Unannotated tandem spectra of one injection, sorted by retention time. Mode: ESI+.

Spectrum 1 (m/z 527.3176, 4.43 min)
50-100%: 527.3219
20-50%: 525.3041
5-20%: 524.2607 / 428.2284 / 435.2293 / 442.7478 / 445.2227 / 511.3268 / 371.1685 / 163.1127 / 465.5540 / 195.1382 / 239.1639 / 434.0852 / 194.1147 / 307.1915 / 371.1982 / 427.2467

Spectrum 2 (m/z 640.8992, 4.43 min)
50-100%: 199.1336 / 638.3424 / 173.1193 / 637.3353 / 215.1332
20-50%: 155.1058 / 639.3715 / 89.0594 / 321.2402 / 544.8118 / 125.0954 / 579.3134 / 119.0838 / 305.1419 / 239.1582 / 639.3093 / 277.0956 / 614.3597

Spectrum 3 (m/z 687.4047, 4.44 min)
50-100%: 687.4016
20-50%: 684.3868 / 684.9113
5-20%: 685.4047 / 685.3644 / 658.4080 / 685.8940 / 133.0865 / 89.0619 / 215.1272 / 685.3211 / 199.1348 / 658.8911 / 608.3787 / 321.2720 / 608.8569 / 223.1648 / 278.1155

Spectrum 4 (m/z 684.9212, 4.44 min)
50-100%: 683.3750 / 133.0851 / 681.3923 / 199.1317
20-50%: 681.3440 / 605.8734 / 89.0606 / 455.2487 / 323.2602 / 85.0600 / 177.1141 / 682.3593 / 683.3213 / 350.0657 / 577.4720 / 671.3734 / 163.1007 / 267.1553

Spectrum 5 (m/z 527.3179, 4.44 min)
50-100%: 527.3162
5-20%: 525.3008 / 89.0585 / 525.2526 / 155.0971 / 179.0964 / 279.0651
0-5%: 293.2148 / 307.1881 / 95.0880 / 361.1782 / 352.1405 / 387.2460 / 498.6004 / 133.0838 / 159.1193 / 215.1290 / 524.3073

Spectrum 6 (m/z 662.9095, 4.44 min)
50-100%: 661.3765 / 215.1281 / 659.3622 / 199.1356 / 659.3969 / 661.3252
20-50%: 239.1601 / 575.8497 / 89.0617 / 660.3802 / 566.3500 / 177.1120 / 477.7101 / 265.1098 / 229.1416 / 408.1563 / 636.3818 / 645.3190

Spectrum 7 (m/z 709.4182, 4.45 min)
50-100%: 709.4109
20-50%: 707.4001 / 706.3985 / 706.9110 / 707.9041
5-20%: 610.3641 / 705.4451 / 215.1215 / 177.1113 / 705.8994 / 133.0865 / 680.9070 / 277.2094 / 688.3899 / 321.2446 / 140.0876 / 187.1140 / 457.1749

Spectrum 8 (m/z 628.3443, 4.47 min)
50-100%: 628.3402
20-50%: 625.3269 / 215.1297
5-20%: 626.3609 / 626.3251 / 625.0393 / 535.3195 / 625.8665 / 133.0848 / 492.7680 / 622.3833 / 323.1460 / 625.2774 / 311.2249 / 199.1147 / 265.1544 / 333.1917 / 379.2035

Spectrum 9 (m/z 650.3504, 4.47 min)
50-100%: 650.3586 / 647.8658 / 647.3328 / 215.1281
20-50%: 648.3402 / 201.1133 / 648.3806 / 199.1340 / 630.3618 / 647.2835 / 647.3942 / 577.3344 / 593.3339 / 647.4330 / 549.7057 / 648.6840
5-20%: 303.1855 / 608.8295

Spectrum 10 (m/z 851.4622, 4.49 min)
50-100%: 851.4545
5-20%: 848.4317 / 849.4730 / 228.1630 / 241.1442 / 847.5256 / 848.4935 / 215.1249 / 832.8723 / 133.0847 / 847.4454 / 165.0546 / 349.2017 / 849.4307 / 621.3615 / 389.1905 / 654.0764
0-5%: 156.0117

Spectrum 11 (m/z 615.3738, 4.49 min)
50-100%: 615.3726
20-50%: 613.3229
5-20%: 612.3284 / 89.0612 / 459.2466 / 215.1357 / 187.1343 / 608.3347
0-5%: 123.0821 / 612.8323 / 613.8210 / 601.8605 / 369.2272 / 515.2881 / 175.1142 / 424.1973 / 272.1678 / 579.3883

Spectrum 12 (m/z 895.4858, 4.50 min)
50-100%: 895.4883
5-20%: 215.1283 / 893.5864 / 892.4953 / 893.5149 / 892.5535
0-5%: 259.1534 / 891.5026 / 499.2315 / 216.1385 / 885.4634 / 779.0157 / 93.0626 / 277.1906 / 346.1923 / 844.4861 / 877.4958 / 227.1118

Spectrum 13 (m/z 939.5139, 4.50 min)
50-100%: 939.5081
5-20%: 215.1281 / 935.5649 / 935.5074 / 431.2288 / 381.1877 / 756.8112
0-5%: 937.5776 / 386.1523 / 936.4969 / 519.3019 / 937.4435 / 309.2179 / 345.0918 / 538.2311 / 597.1067 / 937.5247 / 241.1238

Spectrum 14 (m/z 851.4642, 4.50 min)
50-100%: 851.4681
20-50%: 849.4844
5-20%: 848.5010 / 261.1325 / 215.1293 / 439.2921 / 133.0849 / 847.5109 / 177.1094 / 847.4621 / 819.9160 / 411.8605 / 518.3373 / 832.4584 / 578.1890 / 390.2206 / 403.2439 / 161.0922

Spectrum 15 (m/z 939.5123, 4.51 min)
50-100%: 939.5096
5-20%: 935.5557 / 935.4902 / 936.5600 / 937.4906
0-5%: 937.5692 / 215.1278 / 936.4521 / 936.5079 / 657.3169 / 216.1329 / 328.1213 / 525.2809 / 123.0421 / 299.1573 / 517.3203 / 258.0819 / 305.1753

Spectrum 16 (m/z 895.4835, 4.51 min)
50-100%: 895.4847
5-20%: 892.4384 / 891.5278 / 637.3081 / 892.5789 / 184.0718 / 503.2586 / 893.4696
0-5%: 395.1744 / 485.7736 / 893.5211 / 744.7613 / 777.4138 / 123.0442 / 338.1012 / 252.1565 / 773.0252 / 649.8359

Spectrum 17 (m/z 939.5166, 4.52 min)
50-100%: 939.5101
5-20%: 937.5744 / 935.5613 / 936.5551 / 935.5123 / 937.5099 / 215.1261
0-5%: 321.1305 / 259.1540 / 291.1979 / 202.1228 / 181.0475 / 199.1360 / 894.7526 / 935.3831 / 531.1977 / 776.7364 / 820.3878

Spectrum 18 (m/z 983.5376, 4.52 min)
50-100%: 983.5381
5-20%: 215.1262 / 981.5331 / 980.5833 / 979.5862
0-5%: 979.4771 / 216.1332 / 980.5129 / 795.4451 / 417.1801 / 564.1659 / 676.9153 / 571.2134 / 976.0182 / 120.0805 / 277.1005 / 622.0272 / 311.0481

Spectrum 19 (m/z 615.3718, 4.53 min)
50-100%: 615.3739
20-50%: 613.3162 / 459.2581 / 612.3182 / 613.3537 / 215.1276
5-20%: 227.1321 / 185.1121 / 612.3643 / 612.8228 / 354.1836 / 247.9358 / 209.0355 / 246.9340 / 608.3362 / 186.1334 / 159.0770 / 245.9370

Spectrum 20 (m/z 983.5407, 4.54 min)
50-100%: 983.5392
5-20%: 215.1280 / 981.4998 / 980.5889 / 981.5603 / 979.5599
0-5%: 979.4413 / 347.2050 / 905.3019 / 259.1548 / 221.0896 / 873.5807 / 354.1955 / 809.2810 / 979.6324 / 227.0578 / 303.1742 / 404.1906

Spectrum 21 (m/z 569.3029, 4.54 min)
50-100%: 569.3052
20-50%: 567.3115 / 566.3790 / 133.0850 / 567.7930 / 566.3080 / 215.1278
5-20%: 199.1299 / 566.8049 / 97.1000 / 567.3761 / 190.1081 / 430.2352 / 209.1174 / 197.1224 / 279.1476 / 245.0704 / 566.6498

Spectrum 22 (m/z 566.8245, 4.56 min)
50-100%: 215.1287 / 563.3707
20-50%: 565.3204 / 564.3777 / 171.1027 / 89.0606 / 125.0971 / 371.2365
5-20%: 259.1547 / 97.0989 / 337.2366 / 540.8331 / 564.3219 / 564.7781 / 540.3017 / 400.1138 / 191.0995 / 215.1005

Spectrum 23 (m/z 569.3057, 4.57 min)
50-100%: 569.3074 / 215.1276
20-50%: 566.2991
5-20%: 566.8061 / 567.3132 / 567.2812 / 549.3127 / 464.2547 / 189.1109 / 566.3714 / 567.3721 / 133.0828 / 171.1021 / 215.0981 / 89.0590 / 549.8133 / 171.1436 / 565.8253

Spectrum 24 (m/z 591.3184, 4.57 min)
50-100%: 591.3185
20-50%: 215.1276 / 588.3134 / 589.3347
5-20%: 125.0943 / 588.8087 / 589.8148 / 259.1566 / 189.1127 / 133.0873 / 253.1475 / 293.2090 / 151.1192 / 580.3203 / 587.8475 / 571.8375 / 304.1805 / 233.0678

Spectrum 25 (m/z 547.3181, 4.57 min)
50-100%: 215.1286 / 545.2967 / 544.2883 / 545.3406
20-50%: 544.8036 / 435.2620 / 529.3107 / 304.1774 / 141.0929 / 337.2366
5-20%: 347.2053 / 197.1181 / 171.0974 / 354.2470 / 143.1051 / 177.1108 / 473.2463 / 503.7426

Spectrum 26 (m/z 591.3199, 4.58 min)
50-100%: 591.3168 / 215.1288
20-50%: 588.3088
5-20%: 589.3218 / 589.3513 / 588.8130 / 125.0950 / 133.0845 / 199.1334 / 83.0481
0-5%: 571.3477 / 277.0956 / 143.1035 / 285.1773 / 377.2142 / 588.3790 / 121.0755 / 209.1517

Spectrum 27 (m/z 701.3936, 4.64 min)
50-100%: 701.3864
20-50%: 215.1283 / 698.9045 / 699.3940 / 698.3715
5-20%: 89.0590 / 133.0877 / 259.1559 / 125.0918 / 681.3774 / 216.1276 / 684.4188 / 692.3708 / 303.1805 / 463.2487 / 165.0946 / 177.1120 / 199.1276

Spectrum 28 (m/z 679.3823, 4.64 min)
50-100%: 679.3745 / 215.1301
20-50%: 676.8727 / 677.3705 / 676.3559 / 659.3648
5-20%: 171.1385 / 303.1826 / 659.4247 / 125.0998 / 594.3094 / 165.0922 / 216.1348 / 677.8729 / 233.1485 / 199.1259 / 339.1226 / 676.4721

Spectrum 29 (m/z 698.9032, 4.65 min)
50-100%: 215.1279
20-50%: 696.3542 / 133.0864 / 89.0604
5-20%: 697.3958 / 177.1103 / 656.8728 / 693.9225 / 696.4285 / 199.1292 / 373.2058 / 259.1525 / 600.2629 / 695.4016 / 173.0908 / 669.3755 / 197.1158 / 350.7157

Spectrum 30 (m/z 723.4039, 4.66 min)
50-100%: 723.3967 / 215.1261
20-50%: 721.4222 / 720.9102 / 720.4218 / 259.1507
5-20%: 133.0874 / 719.4275 / 720.8610 / 89.0584 / 184.0767 / 303.1797 / 712.8789 / 507.2453 / 553.2973 / 687.3685 / 316.1839 / 647.3883

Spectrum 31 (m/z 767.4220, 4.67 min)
50-100%: 765.4282 / 215.1247 / 767.4116
20-50%: 765.3792 / 764.9307 / 89.0601 / 764.4368 / 756.9092 / 101.0643 / 319.2202 / 655.2801 / 233.0716 / 479.2873 / 189.1134 / 763.9322 / 418.1508 / 764.3887
5-20%: 765.2980

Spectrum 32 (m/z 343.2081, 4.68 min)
50-100%: 343.2130
20-50%: 240.2320
5-20%: 341.2557 / 221.1220 / 208.1441 / 279.2378 / 153.1375 / 307.1933 / 325.1644 / 163.0758 / 203.0624 / 261.1754 / 257.1008 / 299.1383 / 318.6547 / 203.1019
0-5%: 227.1248 / 273.1394

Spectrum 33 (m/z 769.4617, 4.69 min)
50-100%: 769.4578
20-50%: 215.1290 / 767.4114
5-20%: 765.9112 / 303.1795 / 766.8992 / 767.9276 / 253.1422 / 133.0846 / 199.1318 / 767.3604 / 403.2214 / 766.4642 / 351.1357 / 89.0580 / 227.0921 / 656.3743 / 673.8999

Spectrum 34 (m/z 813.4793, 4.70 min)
50-100%: 813.4805
20-50%: 811.4510
5-20%: 809.4273 / 810.4840 / 634.2197 / 811.9595 / 792.4484 / 809.9042 / 444.7731 / 435.1901 / 216.1299 / 359.1061 / 541.3077 / 303.1754 / 425.2907 / 249.0952 / 809.9712 / 181.0433

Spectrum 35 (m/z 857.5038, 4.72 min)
50-100%: 857.5054
5-20%: 855.4753 / 215.1263 / 853.4713 / 855.4350 / 201.1105 / 854.4951 / 177.1149 / 427.6804 / 800.4559 / 277.0987 / 822.5380 / 449.2318 / 475.1997 / 228.1209 / 493.2404 / 509.1686 / 656.1116

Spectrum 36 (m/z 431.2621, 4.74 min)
50-100%: 431.2634
5-20%: 429.2876 / 133.0653
0-5%: 134.0678 / 279.1217 / 150.1312 / 297.1270 / 371.1809 / 429.3456 / 141.0881 / 237.1020 / 139.0861 / 342.1468 / 277.1938 / 313.1490 / 184.1241 / 191.1366 / 335.6759

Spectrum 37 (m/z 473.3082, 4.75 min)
50-100%: 171.1364 / 471.2458 / 429.1823 / 283.1958 / 455.3117 / 149.1326
20-50%: 235.1633 / 326.2022 / 171.1068 / 165.0947 / 411.2493 / 295.2276 / 317.6676 / 165.1838 / 283.0385 / 248.1231 / 225.0744 / 253.1369

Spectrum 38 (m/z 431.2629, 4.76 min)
50-100%: 431.2638
20-50%: 133.0652 / 429.2808
5-20%: 297.1350 / 298.1383
0-5%: 291.1600 / 363.1916 / 281.1745 / 231.1385 / 217.1608 / 424.2395 / 143.0025 / 244.1654 / 81.0400 / 274.1323 / 348.2036 / 292.1401 / 357.1775

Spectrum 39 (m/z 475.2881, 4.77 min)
50-100%: 475.2882
20-50%: 473.3061
5-20%: 473.2582 / 89.0599 / 189.1098
0-5%: 172.1406 / 121.0612 / 288.1877 / 221.1355 / 456.2733 / 133.0642 / 191.0370 / 236.1386 / 301.1475 / 473.1984 / 411.1590 / 108.0474 / 211.1352

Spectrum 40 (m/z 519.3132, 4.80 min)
50-100%: 519.3207 / 517.3237
20-50%: 517.2767
5-20%: 171.1396 / 451.3339 / 263.0755 / 184.0710 / 328.1876 / 277.2166 / 349.2044 / 454.6995 / 123.0835 / 403.2389 / 473.2578 / 495.3022
0-5%: 130.0856 / 171.1037 / 501.2330

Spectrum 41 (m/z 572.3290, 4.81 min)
50-100%: 572.3287 / 569.3271 / 171.1366
20-50%: 570.3254 / 199.1316 / 215.1262 / 209.1517
5-20%: 257.1251 / 570.8195 / 569.8115 / 443.2296 / 127.1115 / 251.1568 / 177.1116 / 277.2227 / 151.1189 / 153.0908 / 562.3151

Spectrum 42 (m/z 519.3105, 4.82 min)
50-100%: 517.3279
20-50%: 215.1340
5-20%: 514.2714 / 153.1000 / 179.1050 / 324.2668 / 517.2371 / 510.6514 / 173.0958 / 325.2210 / 289.1481 / 516.7889 / 193.1212 / 188.1059 / 418.2307 / 241.0761 / 352.1801 / 401.3404

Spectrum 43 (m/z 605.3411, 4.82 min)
50-100%: 199.1320 / 171.1374 / 602.3359 / 603.3343 / 603.3630 / 602.8409 / 585.8381 / 215.1325 / 602.4050
20-50%: 321.2365 / 585.3195 / 125.0940 / 586.3275 / 279.0829 / 183.1346 / 596.3770 / 89.0607 / 223.1661

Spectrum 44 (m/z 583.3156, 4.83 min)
50-100%: 583.3146
20-50%: 171.1374
5-20%: 580.3077 / 581.2957 / 581.3340 / 215.1323 / 580.8149 / 133.0823 / 177.1157 / 576.3149 / 200.1336 / 89.0608 / 172.1411 / 323.2610 / 245.2314 / 409.2177 / 580.2507 / 135.0838

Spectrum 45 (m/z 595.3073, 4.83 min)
50-100%: 595.3157 / 593.3311
20-50%: 171.1400 / 593.3664 / 592.4225
5-20%: 539.7986 / 591.8171 / 591.8661 / 592.3176 / 133.0912 / 147.1158 / 259.0913 / 215.1242 / 83.0513 / 277.0934 / 592.3601 / 593.2866 / 200.1361

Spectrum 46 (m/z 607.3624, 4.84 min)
50-100%: 607.3666
20-50%: 605.3243 / 605.3865 / 605.8300
5-20%: 604.3361 / 335.2206 / 215.1283 / 604.4070 / 111.0796 / 435.2409 / 604.8676 / 89.0600 / 599.6266 / 586.2669 / 227.1320 / 245.1311 / 559.2834 / 304.0745

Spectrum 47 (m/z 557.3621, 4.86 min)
50-100%: 557.3650
20-50%: 555.3388 / 555.2938
5-20%: 554.3278 / 343.2223 / 441.2566 / 171.1384 / 342.2233 / 524.3745 / 455.2750 / 155.1272 / 137.0943 / 501.2916 / 554.8096 / 235.1723 / 553.8130 / 143.1077 / 281.2469

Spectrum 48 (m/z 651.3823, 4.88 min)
50-100%: 649.4007 / 649.3612 / 648.8995 / 648.8723 / 649.8662 / 215.1279 / 323.2606
20-50%: 333.2078 / 648.3786 / 199.1369 / 309.1885 / 353.2314 / 253.1489 / 649.4485 / 165.0920 / 89.0609 / 493.2519 / 332.1542

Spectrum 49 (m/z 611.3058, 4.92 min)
50-100%: 611.3071
5-20%: 423.2036 / 609.3597 / 609.2800 / 437.2103 / 215.1285 / 608.3464
0-5%: 169.1241 / 225.1108 / 133.0866 / 125.0990 / 211.0906 / 143.1047 / 481.2552 / 121.0732 / 227.1274 / 205.1270 / 277.1735

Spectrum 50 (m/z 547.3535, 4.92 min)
50-100%: 545.3317 / 544.3411
20-50%: 359.2457 / 227.1292 / 387.2394 / 530.3340 / 199.1359 / 371.2443
5-20%: 232.1339 / 544.3012 / 529.3371 / 159.1176 / 353.2320 / 397.2672 / 462.9423 / 385.2040 / 165.0865 / 374.2501

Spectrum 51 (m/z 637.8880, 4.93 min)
50-100%: 635.4307
20-50%: 635.3596 / 215.1297 / 636.3599 / 634.3741 / 635.8719
5-20%: 634.8885 / 277.2253 / 227.0586 / 133.0839 / 171.1098 / 199.1267 / 239.1789 / 451.1602 / 453.1775 / 620.3412 / 323.2552 / 335.1537

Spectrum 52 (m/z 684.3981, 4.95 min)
50-100%: 684.3976 / 681.3410
20-50%: 682.3632 / 215.1326
5-20%: 682.4359 / 681.8638 / 187.1332 / 605.8463 / 89.0656 / 672.4022 / 153.0927 / 83.0841 / 680.4474 / 339.2584 / 367.2050 / 659.8729 / 528.3047 / 321.2332

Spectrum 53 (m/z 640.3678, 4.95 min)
50-100%: 640.3705 / 215.1262
20-50%: 323.2542 / 637.3663 / 638.3453 / 189.1127 / 199.1306 / 277.2326 / 151.1094 / 464.2689 / 637.2822 / 239.1679 / 227.1348
5-20%: 483.2127 / 145.0936 / 189.0442 / 397.2184 / 541.3065

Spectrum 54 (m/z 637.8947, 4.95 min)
50-100%: 635.4339
20-50%: 215.1279 / 635.3611 / 634.3718
5-20%: 323.2618 / 199.1358 / 635.8730 / 634.8446 / 239.1669 / 636.3640 / 309.1749 / 321.2329 / 618.2711 / 620.3633 / 191.1283 / 622.3491 / 628.3500 / 299.1457

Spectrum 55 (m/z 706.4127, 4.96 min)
50-100%: 706.4086
20-50%: 703.4216 / 215.1301 / 704.4103 / 704.4271
5-20%: 703.9216 / 259.1497 / 704.3673 / 677.3984 / 703.8896 / 456.2020 / 133.0845 / 199.1329 / 337.2355 / 187.1351 / 195.1042 / 437.2418 / 99.0429

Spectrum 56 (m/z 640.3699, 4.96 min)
50-100%: 640.3763
20-50%: 215.1266 / 637.3283 / 638.3524 / 637.3581 / 199.1311 / 151.1059 / 161.0920 / 599.3423 / 323.2626 / 636.4266
5-20%: 127.0714 / 240.1638 / 636.3641 / 225.0867 / 638.2845 / 239.1669 / 602.8663

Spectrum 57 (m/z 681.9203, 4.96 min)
50-100%: 679.4612 / 679.4185
20-50%: 215.1300 / 680.3844
5-20%: 678.8348 / 349.2127 / 227.0656 / 233.1032 / 155.1059 / 679.3369 / 335.2303 / 605.8610 / 681.9269 / 678.3983 / 253.1457 / 353.2224 / 607.8896 / 677.3775

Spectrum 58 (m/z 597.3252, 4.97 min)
50-100%: 597.3271
5-20%: 595.3420 / 409.2199 / 125.0965
0-5%: 410.2235 / 227.1279 / 594.3276 / 211.0971 / 437.2202 / 153.0937 / 153.1259 / 239.1673 / 87.0450 / 183.1002 / 583.3116 / 594.3757 / 321.2468 / 215.1216

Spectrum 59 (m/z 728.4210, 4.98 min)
50-100%: 728.4218 / 726.4058 / 215.1273
20-50%: 724.4888 / 725.3609 / 676.3665 / 716.4244 / 725.4081 / 277.2142 / 666.3546 / 216.1264 / 133.1040
5-20%: 199.1386 / 667.3176 / 725.5026 / 726.8769 / 719.4745 / 125.0938

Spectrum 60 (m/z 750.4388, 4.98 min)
50-100%: 750.4371
20-50%: 747.4375 / 437.1998 / 748.4582 / 748.4210 / 747.9614
5-20%: 438.2063 / 395.2645 / 239.1782 / 199.1314 / 748.3496 / 209.1098 / 419.2101 / 712.4729 / 743.4390 / 422.2682 / 215.1361 / 183.1372

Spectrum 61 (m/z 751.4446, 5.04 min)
50-100%: 437.1927
20-50%: 749.4232 / 438.1930
5-20%: 215.1268 / 749.9291 / 439.2049 / 336.2209 / 371.2683 / 749.3792 / 111.0288 / 365.2331 / 387.2898 / 748.9033 / 281.2271 / 731.4840 / 749.3458 / 748.4623 / 202.7829

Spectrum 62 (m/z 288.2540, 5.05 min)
50-100%: 106.0864 / 288.2549
20-50%: 88.0770
5-20%: 227.2007 / 270.2404 / 235.2571 / 107.0899
0-5%: 175.1119 / 89.0847 / 133.0962 / 251.0568

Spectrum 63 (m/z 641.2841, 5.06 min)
50-100%: 641.2845 / 639.3361 / 453.1811
20-50%: 227.1282 / 471.1852 / 245.0730 / 454.1834 / 263.0784
5-20%: 638.4019 / 137.0981 / 227.0628 / 191.1422 / 189.0401 / 371.7334 / 609.3762 / 340.2580 / 638.4525 / 175.0953

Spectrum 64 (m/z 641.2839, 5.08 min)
50-100%: 641.2859 / 227.1271
20-50%: 639.3566 / 639.3247 / 245.0749 / 89.0610 / 263.0788 / 638.3430
5-20%: 454.1870 / 453.1854 / 215.1255 / 471.2017 / 209.0493 / 623.3320 / 157.0829 / 483.2676 / 133.0820 / 337.2450

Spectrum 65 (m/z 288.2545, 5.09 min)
50-100%: 106.0866 / 288.2548
20-50%: 88.0739
5-20%: 227.2034 / 107.0891 / 163.1449 / 243.1497 / 209.0930 / 269.2276 / 175.1083 / 205.1944
0-5%: 227.0533 / 170.1177 / 185.1436 / 279.1445 / 183.1558 / 190.1670 / 95.0866

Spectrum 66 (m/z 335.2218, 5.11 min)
50-100%: 335.2180
5-20%: 333.1831 / 172.0880 / 176.0834 / 135.1235 / 193.0292 / 217.1123 / 327.6620
0-5%: 185.1521 / 197.1197 / 315.1346 / 153.0632 / 175.1049 / 120.0666 / 171.1207 / 118.0599 / 130.0613 / 270.1311

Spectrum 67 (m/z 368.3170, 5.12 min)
50-100%: 368.3115 / 106.0857
20-50%: 275.1999
5-20%: 349.2293 / 321.1491 / 88.0724 / 343.7083 / 366.2787 / 259.1067 / 254.2348 / 219.1351 / 238.1936 / 89.0804 / 279.0927 / 289.0591 / 349.1846 / 333.2763 / 121.0953

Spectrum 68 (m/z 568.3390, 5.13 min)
50-100%: 565.3111 / 566.3217 / 565.8018
20-50%: 566.8284 / 393.2121 / 565.3753 / 551.3506 / 549.3127 / 167.1119 / 189.0758 / 335.2247 / 356.1099 / 548.3353 / 125.0913 / 539.8260 / 117.0770 / 226.1434 / 553.3784

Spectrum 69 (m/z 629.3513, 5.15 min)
50-100%: 626.3400 / 627.3610 / 629.3495 / 611.3490 / 215.1287
20-50%: 177.1100 / 323.2538 / 609.3581 / 544.3260 / 387.2334 / 97.0662 / 227.1247 / 439.1978 / 469.2452 / 317.2101 / 581.3488 / 348.2112 / 125.0944

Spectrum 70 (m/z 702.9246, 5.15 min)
50-100%: 701.4219 / 700.4107 / 700.3533 / 215.1263
20-50%: 700.8932 / 199.1359 / 699.3582 / 699.8975 / 147.1218 / 699.4219 / 184.0723 / 365.1378 / 695.3909 / 479.2671 / 685.3882 / 157.1204 / 701.3229
5-20%: 335.1796

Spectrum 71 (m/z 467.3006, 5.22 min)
50-100%: 467.2946
5-20%: 465.2695 / 109.1011 / 464.2698 / 451.3146 / 401.7639 / 303.9856 / 178.0645 / 384.1931 / 184.0775 / 277.1513 / 147.0950 / 346.2080
0-5%: 349.1976 / 331.2677 / 183.8148 / 321.1640 / 389.1236

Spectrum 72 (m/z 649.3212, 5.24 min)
50-100%: 649.3214
20-50%: 647.3650 / 646.3589 / 647.4279 / 646.4253 / 335.2164 / 125.0948 / 199.1270
5-20%: 645.4200 / 216.1325 / 642.3704 / 646.8765 / 239.1665 / 461.2139 / 647.5267 / 259.0334 / 645.4565 / 180.1435

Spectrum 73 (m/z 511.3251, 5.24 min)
50-100%: 511.3264
20-50%: 509.3187
5-20%: 508.3127 / 227.1628 / 474.0594 / 509.7888 / 181.0932 / 223.1568 / 495.3046 / 97.1021 / 331.1547 / 109.0659 / 221.0829 / 247.1809
0-5%: 493.9554 / 197.1064 / 239.1539 / 246.1491

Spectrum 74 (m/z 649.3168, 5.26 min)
50-100%: 649.3207 / 646.4173
20-50%: 647.3930 / 89.0601
5-20%: 646.3517 / 133.0820 / 335.2176 / 645.8632 / 645.3737 / 645.4102 / 429.1970 / 633.3746 / 239.1563 / 601.3682 / 323.2657 / 169.1201 / 638.3821 / 355.2132
